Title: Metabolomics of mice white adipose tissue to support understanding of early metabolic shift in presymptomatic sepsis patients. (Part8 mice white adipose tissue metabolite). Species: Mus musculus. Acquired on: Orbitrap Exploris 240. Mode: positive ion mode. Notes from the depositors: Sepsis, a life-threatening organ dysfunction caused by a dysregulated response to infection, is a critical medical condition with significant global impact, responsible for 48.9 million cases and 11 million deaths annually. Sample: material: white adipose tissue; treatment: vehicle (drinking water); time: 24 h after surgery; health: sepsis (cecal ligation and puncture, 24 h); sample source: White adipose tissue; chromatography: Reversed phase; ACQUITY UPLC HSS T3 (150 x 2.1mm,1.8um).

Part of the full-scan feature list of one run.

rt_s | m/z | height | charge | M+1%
556 | 503.205 | 4.2e5 | - | -
556 | 385.293 | 4.1e5 | - | -
556 | 375.146 | 2.7e5 | - | -
556 | 237.148 | 2.3e5 | - | -
557 | 487.231 | 1.2e6 | 1 | 25
557 | 268.227 | 1.1e6 | 1 | 18
557 | 465.249 | 1.0e6 | 1 | 27
557 | 637.468 | 2.4e5 | 2 | 94
557 | 655.512 | 2.4e5 | - | -
558 | 492.309 | 1.4e6 | 1 | 28
558 | 191.179 | 9.0e5 | 1 | 17
558 | 233.190 | 3.7e5 | - | -
558 | 621.304 | 2.0e5 | - | -
559 | 373.306 | 6.3e5 | - | -
561 | 429.319 | 5.3e5 | 1 | 32
561 | 531.257 | 4.9e5 | 1 | 28
562 | 387.274 | 5.5e5 | 1 | 23
562 | 542.324 | 1.6e6 | 1 | 27
564 | 253.216 | 2.4e5 | - | -
564 | 739.606 | 1.2e6 | 1 | 41
564 | 390.358 | 6.9e5 | - | -
564 | 402.338 | 5.1e5 | 1 | 30
564 | 450.298 | 2.7e5 | - | -
564 | 407.294 | 2.5e5 | 1 | 45
565 | 422.311 | 1.8e6 | 1 | 23
565 | 405.285 | 7.9e5 | - | -
565 | 473.345 | 2.6e5 | - | -
566 | 548.346 | 1.4e6 | 1 | 30
566 | 271.190 | 4.6e5 | - | -
566 | 416.354 | 3.0e5 | - | -
566 | 288.217 | 2.6e5 | - | -
566 | 741.459 | 2.5e5 | 2 | 50
566 | 293.173 | 1.9e5 | - | -
566 | 267.268 | 4.9e5 | - | -
566 | 719.445 | 3.1e5 | 2 | 72
567 | 371.327 | 1.3e6 | 1 | 20
567 | 697.432 | 4.7e5 | 2 | 74
567 | 393.309 | 2.1e5 | - | -
568 | 675.419 | 7.1e5 | 2 | 84
568 | 344.227 | 3.5e5 | - | -
568 | 540.306 | 2.5e5 | - | -
568 | 364.227 | 2.1e5 | - | -
569 | 653.406 | 9.7e5 | 2 | 79
569 | 615.455 | 2.8e5 | 2 | 69
570 | 609.380 | 1.7e6 | 2 | 72
570 | 631.393 | 1.3e6 | 2 | 65
570 | 592.373 | 1.2e6 | 1 | 27
571 | 258.243 | 9.8e5 | 1 | 18
572 | 452.314 | 8.1e5 | 1 | 25
572 | 616.462 | 3.1e5 | - | -
572 | 660.489 | 2.0e5 | - | -
572 | 572.437 | 2.7e5 | - | -
573 | 556.442 | 1.2e6 | 1 | 34
573 | 107.070 | 9.7e5 | - | -
573 | 636.399 | 8.9e5 | 1 | 34
573 | 425.215 | 8.7e5 | 1 | 21
573 | 329.160 | 8.2e5 | - | -
573 | 468.308 | 3.1e5 | - | -
573 | 264.253 | 2.6e5 | - | -
573 | 269.209 | 2.6e5 | - | -
573 | 280.225 | 2.3e5 | - | -
573 | 361.222 | 1.9e5 | - | -
574 | 484.384 | 4.5e5 | - | -
574 | 528.411 | 3.8e5 | - | -
574 | 440.358 | 6.2e5 | 1 | 31
575 | 516.306 | 1.7e6 | 1 | 34
575 | 291.253 | 1.5e6 | 1 | 15
575 | 506.324 | 9.3e5 | 1 | 22
575 | 680.425 | 7.1e5 | 1 | 42
575 | 308.280 | 6.6e5 | - | -
575 | 396.332 | 6.6e5 | 1 | 22
575 | 600.468 | 6.3e5 | 1 | 31
575 | 335.279 | 6.2e5 | - | -
575 | 352.306 | 5.3e5 | - | -
575 | 661.229 | 3.3e5 | - | -
576 | 284.331 | 6.1e5 | 1 | 22
576 | 936.568 | 5.9e5 | 1 | 56
576 | 433.776 | 2.2e5 | - | -
576 | 477.301 | 1.8e6 | 2 | 51
576 | 330.337 | 6.4e5 | 1 | 20
577 | 325.199 | 1.7e6 | 1 | 17
577 | 285.206 | 1.4e6 | 1 | 19
577 | 455.288 | 1.0e6 | 2 | 51
577 | 892.542 | 7.5e5 | 1 | 56
577 | 724.451 | 4.5e5 | 1 | 36
577 | 542.324 | 2.3e5 | - | -
577 | 320.243 | 2.2e5 | - | -
577 | 644.495 | 2.2e5 | - | -
578 | 433.274 | 3.4e5 | - | -
578 | 341.172 | 2.3e5 | - | -
578 | 848.516 | 1.0e6 | 1 | 51
578 | 768.478 | 2.1e5 | - | -
579 | 422.311 | 1.2e6 | 1 | 22
579 | 804.489 | 1.2e6 | 1 | 50
579 | 405.285 | 9.4e5 | 1 | 26
579 | 387.274 | 2.7e5 | - | -
580 | 760.463 | 1.3e6 | 1 | 54
580 | 375.290 | 4.7e5 | 2 | 45
580 | 593.442 | 2.8e5 | - | -
581 | 203.128 | 1.6e6 | 1 | 11
581 | 217.143 | 1.6e6 | 1 | 12
581 | 716.437 | 1.2e6 | 1 | 48
581 | 185.117 | 1.0e6 | - | -
581 | 231.159 | 8.3e5 | 1 | 13
581 | 584.358 | 5.2e5 | - | -
581 | 325.178 | 2.3e5 | - | -
581 | 139.112 | 2.1e5 | - | -
581 | 199.133 | 2.1e5 | - | -
581 | 397.304 | 4.6e5 | 2 | 46
582 | 672.411 | 9.2e5 | 1 | 43
583 | 628.385 | 7.0e5 | 1 | 46
583 | 496.330 | 2.8e5 | - | -
583 | 518.324 | 1.1e6 | 1 | 30
583 | 74.096 | 1.0e6 | - | -
584 | 318.264 | 6.7e5 | 1 | 19
584 | 540.332 | 3.7e5 | - | -
584 | 585.361 | 2.2e5 | - | -
584 | 394.330 | 2.1e5 | - | -
585 | 444.362 | 1.7e6 | 1 | 26
585 | 449.318 | 6.1e5 | 1 | 27
585 | 372.347 | 4.1e5 | - | -
585 | 496.306 | 2.9e5 | 1 | 30
585 | 391.315 | 2.5e5 | - | -
587 | 343.296 | 2.1e5 | - | -
587 | 87.077 | 2.1e5 | - | -
589 | 227.201 | 2.9e5 | - | -
589 | 406.120 | 2.4e5 | - | -
591 | 214.217 | 2.5e5 | - | -
592 | 571.429 | 2.3e5 | 2 | 68
592 | 383.141 | 2.2e5 | - | -
593 | 516.306 | 2.5e5 | - | -
594 | 343.332 | 7.4e5 | 1 | 17
597 | 285.242 | 3.2e5 | - | -
597 | 412.379 | 1.9e5 | - | -
599 | 463.131 | 1.6e6 | 1 | 37
599 | 371.101 | 4.2e5 | 1 | 38
599 | 480.157 | 4.2e5 | 1 | 43
599 | 297.082 | 4.1e5 | - | -
599 | 445.120 | 3.5e5 | 1 | 37
599 | 223.064 | 3.2e5 | - | -
599 | 167.055 | 2.0e5 | - | -
601 | 566.322 | 7.3e5 | 1 | 35
602 | 402.358 | 1.8e6 | 1 | 29
602 | 542.322 | 3.7e5 | - | -
603 | 353.230 | 3.1e5 | - | -
603 | 272.258 | 1.3e6 | 1 | 17
603 | 294.240 | 2.6e5 | - | -
603 | 367.251 | 2.0e5 | - | -
605 | 549.416 | 1.9e5 | 2 | 88
609 | 228.232 | 1.1e6 | 1 | 15
609 | 546.355 | 7.5e5 | 1 | 34
611 | 299.258 | 8.0e5 | 1 | 19
611 | 313.274 | 5.2e5 | 1 | 19
614 | 508.340 | 1.1e6 | 1 | 29
615 | 261.242 | 6.0e5 | 1 | 15
615 | 303.289 | 1.9e5 | - | -
616 | 320.316 | 2.4e5 | - | -
616 | 87.077 | 2.3e5 | - | -
616 | 568.340 | 1.6e6 | 1 | 34
617 | 363.172 | 7.9e5 | 1 | 18
617 | 385.154 | 3.9e5 | 1 | 23
617 | 326.269 | 2.4e5 | - | -
618 | 305.269 | 1.9e5 | - | -
618 | 283.263 | 3.7e5 | 1 | 26
619 | 325.235 | 2.9e5 | - | -
621 | 370.295 | 4.1e5 | 1 | 22
622 | 414.321 | 2.0e5 | - | -
624 | 570.356 | 2.4e5 | 1 | 44
628 | 471.236 | 6.3e5 | 1 | 23
628 | 364.342 | 6.2e5 | 1 | 22
628 | 444.299 | 3.9e5 | 1 | 18
628 | 371.101 | 6.7e5 | 1 | 33
628 | 449.254 | 3.9e5 | 1 | 28
628 | 487.210 | 2.2e5 | - | -
631 | 228.232 | 4.3e5 | 1 | 14
635 | 600.468 | 4.2e5 | 1 | 35
636 | 556.442 | 5.2e5 | - | -
636 | 488.325 | 1.0e6 | 1 | 24
636 | 408.368 | 8.0e5 | 1 | 25
636 | 379.238 | 4.2e5 | 1 | 30
636 | 515.263 | 4.0e5 | - | -
636 | 493.281 | 3.5e5 | 1 | 30
636 | 250.086 | 3.2e5 | - | -
636 | 496.340 | 3.1e5 | - | -
636 | 362.211 | 2.1e5 | - | -
637 | 520.340 | 1.1e6 | 1 | 25
638 | 512.416 | 5.8e5 | - | -
638 | 546.355 | 5.6e5 | 1 | 23
638 | 508.341 | 1.9e5 | - | -
638 | 172.133 | 8.0e5 | 1 | 13
638 | 194.115 | 6.3e5 | - | -
638 | 173.117 | 2.7e5 | - | -
638 | 188.128 | 2.6e5 | - | -
639 | 285.242 | 1.8e6 | 1 | 16
639 | 341.209 | 3.8e5 | 1 | 24
640 | 320.279 | 2.6e5 | - | -
643 | 727.450 | 2.1e5 | 2 | 71
643 | 532.351 | 9.1e5 | 1 | 26
643 | 452.395 | 8.8e5 | 1 | 29
643 | 368.425 | 3.3e5 | - | -
644 | 705.437 | 3.0e5 | 2 | 92
644 | 688.521 | 2.6e5 | 1 | 40
644 | 401.337 | 2.1e5 | - | -
645 | 644.494 | 3.4e5 | 1 | 45
646 | 683.424 | 3.9e5 | 2 | 72
647 | 570.356 | 2.9e5 | 1 | 38
648 | 661.411 | 4.3e5 | 2 | 91
650 | 639.398 | 6.5e5 | 2 | 69
650 | 336.326 | 3.3e5 | 1 | 27
651 | 496.421 | 8.6e5 | 1 | 30
651 | 617.385 | 7.8e5 | 2 | 65
651 | 576.378 | 3.5e5 | 1 | 34
651 | 661.312 | 2.9e5 | - | -
651 | 468.389 | 5.2e5 | - | -
651 | 485.356 | 2.1e5 | - | -
653 | 595.371 | 8.7e5 | 2 | 78
653 | 424.363 | 3.7e5 | - | -
654 | 503.887 | 2.2e5 | 2 | 68
654 | 463.342 | 2.0e5 | 2 | 76
655 | 573.358 | 9.2e5 | 2 | 72
655 | 441.330 | 2.7e5 | 2 | 46
656 | 683.293 | 6.3e5 | - | -
657 | 551.345 | 1.0e6 | 2 | 65
657 | 399.358 | 5.0e5 | 1 | 26
657 | 540.447 | 4.9e5 | 1 | 32
657 | 620.404 | 2.6e5 | - | -
659 | 87.082 | 4.9e5 | - | -
659 | 776.574 | 2.6e5 | 1 | 37
659 | 584.437 | 2.2e5 | 1 | 33
659 | 87.085 | 2.0e5 | - | -
659 | 529.332 | 8.2e5 | 2 | 62
660 | 660.308 | 9.2e5 | - | -
660 | 732.547 | 3.7e5 | 1 | 38
661 | 507.319 | 6.3e5 | 2 | 56
661 | 699.267 | 2.8e5 | 1 | 38
662 | 688.521 | 4.9e5 | 1 | 36
662 | 255.232 | 4.1e5 | 1 | 19
663 | 253.214 | 6.4e5 | 1 | 13
663 | 584.473 | 2.3e5 | - | -
663 | 952.578 | 2.2e5 | 1 | 66
663 | 644.494 | 6.3e5 | 1 | 41
664 | 485.306 | 3.9e5 | 1 | 25
665 | 544.338 | 5.5e5 | 1 | 28
665 | 463.293 | 1.9e5 | 2 | 50
666 | 677.335 | 1.5e6 | 1 | 33
666 | 698.264 | 8.7e5 | - | -
666 | 600.468 | 8.5e5 | 1 | 36
666 | 496.340 | 6.5e5 | 1 | 27
666 | 908.552 | 3.3e5 | 1 | 56
667 | 556.442 | 1.0e6 | 1 | 31
667 | 413.266 | 9.6e5 | 1 | 29
667 | 71.086 | 2.7e5 | - | -
668 | 358.368 | 2.2e5 | - | -
668 | 512.416 | 1.2e6 | 1 | 31
668 | 864.526 | 4.1e5 | 1 | 57
670 | 468.389 | 1.2e6 | 1 | 28
670 | 820.500 | 4.2e5 | 1 | 51
671 | 292.285 | 3.2e5 | - | -
672 | 654.332 | 1.7e6 | 1 | 34
672 | 424.363 | 1.4e6 | 1 | 27
672 | 297.240 | 2.1e5 | - | -
672 | 380.337 | 9.7e5 | 1 | 22
672 | 659.287 | 3.1e5 | - | -
672 | 637.305 | 2.9e5 | 1 | 39
673 | 363.311 | 6.9e5 | 1 | 22
673 | 776.474 | 4.3e5 | 1 | 53
674 | 319.284 | 1.1e6 | 1 | 19
674 | 336.311 | 7.1e5 | 1 | 21
674 | 540.411 | 2.2e5 | 1 | 38
676 | 732.447 | 3.8e5 | 1 | 56
676 | 269.248 | 3.8e5 | 1 | 23
678 | 280.263 | 1.9e5 | - | -
678 | 688.421 | 3.1e5 | 1 | 50
680 | 644.395 | 2.5e5 | 1 | 53
682 | 572.371 | 3.7e5 | 1 | 26
684 | 746.562 | 2.9e5 | 1 | 35
685 | 289.274 | 2.2e5 | - | -
687 | 702.536 | 3.9e5 | 1 | 36
688 | 658.510 | 5.0e5 | 1 | 41
691 | 548.452 | 2.2e5 | 1 | 36
691 | 614.484 | 6.4e5 | 1 | 32
691 | 553.407 | 4.7e5 | 1 | 31
692 | 570.458 | 7.3e5 | 1 | 36
695 | 526.431 | 8.0e5 | 1 | 35
696 | 482.405 | 7.3e5 | 1 | 30
698 | 371.363 | 2.8e5 | 1 | 28
699 | 438.379 | 5.4e5 | - | -
699 | 255.232 | 4.2e5 | 1 | 20
699 | 272.258 | 2.1e5 | - | -
701 | 315.253 | 4.8e5 | 1 | 21
701 | 394.353 | 2.6e5 | - | -
703 | 393.298 | 2.4e5 | 1 | 32
704 | 371.316 | 1.1e6 | 1 | 29
705 | 427.378 | 2.3e5 | - | -
705 | 554.176 | 6.5e5 | 1 | 50
705 | 371.101 | 4.1e5 | 1 | 28
707 | 658.510 | 4.9e5 | 1 | 39
709 | 615.487 | 2.0e5 | - | -
709 | 369.384 | 2.7e5 | - | -
710 | 430.389 | 7.7e5 | 1 | 25
711 | 614.484 | 6.3e5 | - | -
712 | 570.458 | 7.6e5 | 1 | 31
714 | 526.431 | 7.1e5 | - | -
715 | 377.229 | 1.9e5 | - | -
716 | 482.405 | 6.3e5 | 1 | 30
718 | 642.479 | 2.2e5 | 1 | 34
719 | 438.379 | 5.2e5 | - | -
720 | 300.290 | 4.1e5 | 1 | 18
720 | 388.394 | 2.4e5 | 1 | 31
722 | 598.452 | 2.9e5 | - | -
725 | 554.429 | 2.1e5 | 1 | 37
731 | 278.245 | 8.5e5 | 1 | 17
731 | 510.400 | 2.5e5 | 1 | 36
734 | 614.484 | 2.2e5 | 1 | 33
736 | 570.458 | 2.9e5 | 1 | 31
739 | 526.431 | 2.9e5 | 1 | 24
742 | 482.405 | 3.1e5 | 1 | 21
743 | 439.378 | 2.2e5 | 1 | 36
744 | 479.371 | 3.5e5 | - | -
744 | 598.452 | 2.0e5 | 1 | 44
745 | 331.284 | 9.4e5 | 1 | 21
745 | 313.274 | 8.6e5 | 1 | 22
745 | 438.379 | 3.0e5 | - | -
745 | 385.379 | 1.9e5 | - | -
745 | 289.274 | 3.3e5 | - | -
746 | 333.300 | 2.4e5 | - | -
746 | 394.353 | 2.1e5 | - | -
747 | 427.303 | 2.0e5 | - | -
747 | 554.429 | 1.9e5 | 1 | 37
749 | 348.275 | 2.6e5 | - | -
752 | 510.400 | 2.1e5 | - | -
760 | 672.526 | 2.3e5 | 1 | 32
763 | 628.499 | 3.0e5 | 1 | 38
766 | 584.473 | 4.1e5 | 1 | 35
770 | 540.447 | 4.1e5 | 1 | 32
772 | 496.421 | 4.2e5 | 1 | 31
776 | 282.279 | 1.2e6 | 1 | 19
776 | 452.395 | 2.7e5 | 1 | 36
776 | 304.261 | 2.6e5 | - | -
780 | 628.500 | 2.0e5 | 1 | 34
780 | 257.247 | 2.0e5 | - | -
781 | 239.237 | 1.0e6 | 1 | 18
781 | 374.307 | 8.6e5 | 1 | 19
781 | 691.529 | 3.1e5 | - | -
781 | 357.280 | 2.7e5 | - | -
781 | 393.278 | 1.9e5 | 1 | 39
781 | 362.326 | 8.0e5 | 1 | 21
781 | 388.323 | 3.5e5 | 1 | 24
781 | 379.262 | 3.3e5 | 1 | 20
781 | 686.576 | 2.1e5 | - | -
781 | 373.311 | 2.0e5 | - | -
794 | 628.499 | 2.4e5 | - | -
796 | 584.473 | 2.7e5 | 1 | 33
801 | 540.447 | 2.7e5 | 1 | 44
803 | 346.274 | 4.2e5 | 1 | 20
804 | 496.421 | 2.5e5 | 1 | 32
806 | 452.395 | 2.4e5 | 1 | 34
810 | 87.085 | 2.2e5 | - | -
822 | 366.373 | 2.4e5 | 1 | 30
827 | 628.499 | 2.0e5 | 1 | 41
830 | 584.473 | 2.5e5 | - | -
834 | 540.447 | 2.9e5 | 1 | 30
839 | 496.421 | 3.2e5 | 1 | 37
840 | 632.277 | 2.6e5 | - | -
841 | 670.233 | 2.4e5 | - | -
843 | 452.394 | 2.8e5 | - | -
843 | 303.289 | 2.5e5 | - | -
844 | 654.259 | 5.6e5 | 1 | 29
845 | 408.368 | 2.5e5 | - | -
847 | 649.303 | 3.3e5 | - | -
851 | 87.082 | 5.9e5 | - | -
852 | 548.452 | 2.0e5 | - | -
889 | 412.378 | 2.5e5 | - | -
891 | 87.082 | 5.3e5 | - | -
895 | 629.195 | 2.5e5 | - | -
